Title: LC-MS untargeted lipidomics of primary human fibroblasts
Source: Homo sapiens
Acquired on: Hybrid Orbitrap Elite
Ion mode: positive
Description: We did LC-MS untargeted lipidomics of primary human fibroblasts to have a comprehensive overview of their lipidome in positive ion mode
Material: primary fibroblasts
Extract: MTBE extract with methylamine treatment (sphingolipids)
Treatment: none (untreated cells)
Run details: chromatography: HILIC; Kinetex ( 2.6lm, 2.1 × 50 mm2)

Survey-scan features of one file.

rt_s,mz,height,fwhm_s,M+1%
391,352.306,5.1e3,7,-
391,385.306,4.6e3,11,-
391,640.614,3.7e3,9,-
391,221.074,3.6e3,7,-
392,577.366,9.6e3,7,-
392,223.169,5.7e3,8,-
392,244.191,5.3e3,15,-
392,223.217,3.9e3,6,-
393,256.176,5.0e3,11,-
393,400.350,5.0e3,19,-
393,222.112,3.9e3,6,-
393,290.269,3.8e3,9,-
394,512.415,9.4e3,35,26
394,259.152,8.0e3,27,-
394,268.139,7.1e3,14,-
394,210.134,4.6e3,7,-
394,512.394,3.5e3,5,-
394,217.105,1.6e4,4,-
394,220.206,9.1e3,13,-
394,209.138,6.8e3,12,-
394,482.405,6.5e3,19,-
394,363.172,5.9e3,12,-
394,423.293,4.6e3,8,-
394,222.149,3.5e3,6,-
395,338.254,5.3e3,7,-
395,215.126,5.2e3,12,-
395,238.201,4.8e3,11,-
395,202.144,4.7e3,9,-
395,542.368,4.2e3,8,-
395,388.079,3.9e3,6,-
395,565.566,3.9e3,6,-
396,447.347,7.6e3,16,-
396,358.295,6.5e3,22,-
396,372.311,5.6e3,11,-
396,371.290,5.0e3,12,-
396,492.405,4.8e3,7,-
396,356.192,4.6e3,3,-
396,308.243,3.3e3,8,-
397,337.212,6.5e3,19,-
397,290.916,6.1e3,14,-
